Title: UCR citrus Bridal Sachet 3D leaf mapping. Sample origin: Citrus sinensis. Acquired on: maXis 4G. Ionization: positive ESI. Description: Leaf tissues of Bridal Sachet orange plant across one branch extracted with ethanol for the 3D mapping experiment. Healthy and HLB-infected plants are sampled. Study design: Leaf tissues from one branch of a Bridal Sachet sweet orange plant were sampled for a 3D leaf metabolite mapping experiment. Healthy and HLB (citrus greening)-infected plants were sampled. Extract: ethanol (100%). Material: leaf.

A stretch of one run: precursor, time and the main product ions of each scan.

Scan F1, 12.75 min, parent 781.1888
107.969:3 151.041:2 179.144:3 207.032:4 224.062:8 225.042:3 226.042:5 268.980:2 282.063:2 285.015:4 297.084:3 298.077:2 299.060:9 300.058:7 342.986:2 345.968:2 352.790:2 355.073:5 356.069:4 359.029:2 361.022:5 371.103:8 372.104:7 374.088:4 429.075:3 445.117:2 446.118:4 447.146:2 522.132:2 532.410:2 574.759:2 693.986:4 710.819:3 774.804:2 778.226:3 781.188:100

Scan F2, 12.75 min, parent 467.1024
150.031:6 168.044:10 171.082:7 216.009:3 226.046:5 295.899:6 300.145:5 326.901:6 431.091:7 447.115:6 467.100:100

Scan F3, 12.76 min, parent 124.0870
102.948:2 124.087:100

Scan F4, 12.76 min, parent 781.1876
80.950:5 115.095:7 170.047:5 190.898:7 223.922:6 237.982:5 286.007:5 292.927:4 299.058:4 317.938:5 343.135:6 356.066:9 357.048:5 359.027:10 359.304:5 362.018:5 371.068:5 371.112:9 373.098:6 400.008:7 437.059:4 440.778:5 448.114:6 457.900:6 535.765:7 541.975:6 561.959:5 580.128:4 647.519:5 693.981:13 694.056:8 696.024:5 736.049:5 736.109:5 779.546:5 781.191:100

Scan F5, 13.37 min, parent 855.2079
183.048:3 207.030:4 223.064:7 225.040:7 226.040:2 240.097:3 266.997:3 282.043:3 285.005:6 286.013:3 299.063:5 300.059:2 301.065:2 303.023:2 355.067:17 356.074:10 357.066:9 359.027:7 361.033:3 371.102:12 372.102:16 373.101:9 374.107:4 429.088:3 430.092:3 431.093:2 432.085:3 445.118:6 446.122:8 447.123:7 448.133:3 449.112:3 504.105:3 851.570:3 852.568:3 855.208:100

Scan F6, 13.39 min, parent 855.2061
223.065:6 224.064:5 225.037:5 226.048:3 227.040:4 239.098:3 281.044:2 283.035:2 285.009:6 286.007:3 297.085:3 298.078:6 299.063:14 300.061:6 355.068:9 356.067:9 357.049:3 357.081:5 359.035:7 359.069:3 360.023:6 371.099:17 372.101:19 373.101:9 429.093:2 431.063:2 445.121:7 446.123:5 447.122:10 448.122:3 519.136:3 520.142:4 526.709:2 851.551:2 852.234:2 855.206:100

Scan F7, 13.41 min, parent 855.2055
91.057:7 167.053:6 173.987:8 188.109:8 218.026:6 223.061:8 225.045:14 284.807:8 286.010:7 291.094:7 295.893:6 299.040:7 299.082:14 300.061:11 303.059:9 329.049:8 341.024:6 355.068:21 356.060:6 357.061:11 360.032:11 361.031:7 371.104:28 373.086:9 374.107:9 376.949:7 394.341:6 447.116:9 449.131:6 505.097:6 516.040:6 529.162:6 642.968:8 808.965:6 851.621:7 855.208:100

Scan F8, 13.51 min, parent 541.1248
91.048:3 149.043:2 151.039:3 167.053:2 168.060:2 193.995:3 206.876:3 209.038:2 223.998:2 225.041:4 241.097:2 246.067:2 270.978:2 271.126:4 282.048:3 285.043:2 295.892:2 299.063:9 300.073:3 301.051:7 302.052:6 311.086:3 344.994:2 346.974:2 371.169:3 398.225:2 443.237:2 482.085:3 498.373:2 505.108:3 506.112:4 520.979:2 521.138:7 538.165:6 539.159:4 541.120:100

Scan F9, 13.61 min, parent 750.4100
471.151:4 693.350:8 694.363:6 695.357:4 709.380:100 709.451:3 710.387:40 711.384:38 712.389:15

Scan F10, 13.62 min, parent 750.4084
487.188:4 693.354:8 694.356:4 709.382:100 710.385:42 711.382:48 712.383:16 750.409:3

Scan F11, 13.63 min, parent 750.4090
331.148:3 487.180:4 653.314:4 693.349:9 694.355:5 695.347:4 709.381:100 710.383:50 711.382:37 712.382:14

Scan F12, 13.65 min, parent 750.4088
693.352:11 694.356:3 695.346:4 709.381:100 710.385:42 711.381:42 712.386:16

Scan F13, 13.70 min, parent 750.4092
331.145:4 693.352:10 694.353:4 695.348:5 709.382:100 710.385:49 711.382:43 712.381:17

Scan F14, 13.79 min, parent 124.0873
122.968:2 123.091:12 123.965:15 124.036:4 124.058:1 124.087:100 124.121:1

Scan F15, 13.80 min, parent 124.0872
92.936:3 124.087:100

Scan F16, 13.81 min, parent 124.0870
121.966:2 124.087:100

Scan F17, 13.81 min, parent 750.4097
315.052:4 331.143:5 333.074:4 387.205:4 487.181:6 693.349:12 694.359:4 695.352:7 709.380:100 710.390:44 711.379:27 712.385:16 713.384:4

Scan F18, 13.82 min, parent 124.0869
83.064:2 124.088:100

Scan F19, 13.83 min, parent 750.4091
219.091:5 331.149:4 333.061:4 409.104:3 471.147:4 488.184:4 489.171:4 491.205:3 637.280:3 653.314:6 693.355:12 694.348:5 695.356:7 696.347:5 709.382:100 710.386:45 711.385:48 712.379:10 713.412:5 750.403:5

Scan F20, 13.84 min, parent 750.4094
133.102:4 173.988:4 215.036:3 219.096:6 223.144:4 237.105:4 250.173:6 255.091:3 287.107:4 307.132:4 307.205:3 336.046:4 387.212:7 415.103:3 431.119:6 469.037:4 471.148:3 487.180:5 632.435:3 653.307:6 677.323:4 680.315:4 693.348:24 694.346:6 695.342:14 709.276:4 709.381:100 710.383:42 711.375:54 712.390:22 713.388:4 727.440:3

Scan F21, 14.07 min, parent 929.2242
91.060:7 167.052:3 168.062:4 192.006:4 208.145:3 216.006:4 225.036:5 225.048:5 226.048:7 230.006:4 268.002:6 284.070:3 285.014:5 286.007:5 299.057:10 301.058:9 316.912:4 344.002:5 355.074:15 359.035:13 360.054:5 371.104:16 372.115:4 374.095:6 429.091:6 431.053:3 431.086:6 445.131:9 446.105:7 489.040:3 498.995:4 509.045:4 533.357:5 578.720:4 922.506:5 929.224:100

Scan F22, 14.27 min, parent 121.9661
106.067:2 121.966:100

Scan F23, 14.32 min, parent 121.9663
121.965:100

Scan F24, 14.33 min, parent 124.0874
84.053:3 124.086:100

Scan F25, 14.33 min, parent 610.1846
147.065:4 149.043:21 167.055:13 207.034:12 221.083:9 239.099:35 240.095:14 241.093:6 251.189:5 266.994:16 268.970:8 281.052:10 283.033:10 285.009:41 286.008:11 299.062:35 299.224:5 300.062:6 301.060:11 303.020:8 344.971:8 345.975:6 355.070:74 356.069:36 357.066:11 359.025:7 373.077:15 400.984:17 415.033:14 419.003:10 435.941:6 577.130:6 578.134:11 579.124:7 580.123:6 610.186:100

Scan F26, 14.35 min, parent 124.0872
121.967:3 124.086:100

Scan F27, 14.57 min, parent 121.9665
121.075:1 121.966:100 122.092:2

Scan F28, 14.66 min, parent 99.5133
74.940:8 79.001:4 88.005:30 89.004:14 97.011:100 98.009:36

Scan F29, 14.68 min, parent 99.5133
76.926:7 79.002:11 83.997:4 88.006:45 89.002:15 90.002:4 91.963:4 92.947:9 97.011:100 98.009:24

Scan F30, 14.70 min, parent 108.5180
84.002:11 87.009:13 89.012:14 90.951:6 95.952:7 96.010:29 97.009:16 97.025:12 98.015:100

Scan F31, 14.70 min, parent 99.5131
84.947:8 87.007:10 88.006:26 89.003:18 93.000:11 96.010:7 97.011:100

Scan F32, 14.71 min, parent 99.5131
78.000:5 87.005:86 88.005:46 90.946:8 96.009:92 97.011:100 98.009:26

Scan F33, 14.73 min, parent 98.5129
78.001:12 79.003:6 86.008:5 87.007:100 88.006:6 90.950:4 96.011:75 97.009:18

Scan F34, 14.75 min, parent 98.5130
78.001:12 79.001:5 86.006:9 87.005:58 87.117:5 88.015:7 89.963:5 90.004:3 90.949:4 95.033:4 96.010:100 96.098:4 97.011:7

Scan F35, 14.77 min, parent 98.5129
77.998:3 79.000:4 86.007:4 87.005:100 90.950:11 95.013:12 96.009:85 97.009:10

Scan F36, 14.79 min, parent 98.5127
77.999:18 86.007:18 87.005:95 88.011:11 90.950:5 95.012:5 96.010:100 97.009:14

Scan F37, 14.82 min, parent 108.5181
86.008:19 87.006:80 87.109:5 91.050:6 95.016:5 96.010:100 97.015:7 97.028:18 98.014:23 98.990:8 99.002:5

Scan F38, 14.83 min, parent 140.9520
83.927:5 84.961:13 89.940:12 97.972:11 98.970:11 100.945:12 107.955:8 113.964:20 115.996:13 117.965:8 118.032:11 121.959:8 125.971:10 126.966:10 128.950:8 129.041:15 130.972:10 131.974:11 134.995:8 136.946:12 140.950:100

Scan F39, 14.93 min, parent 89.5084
78.000:10 86.006:7 87.005:100

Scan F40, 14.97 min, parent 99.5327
78.001:11 87.006:100 90.948:8 96.010:33

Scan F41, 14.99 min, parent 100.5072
78.001:8 85.010:3 87.005:100 88.006:8 88.026:3 90.950:6 96.010:36 97.011:9 98.007:6

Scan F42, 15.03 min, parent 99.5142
78.004:13 86.007:6 87.007:100 88.007:20 88.058:6 89.002:5 89.944:6 90.037:5 90.948:15 95.012:9 96.013:31 97.013:10
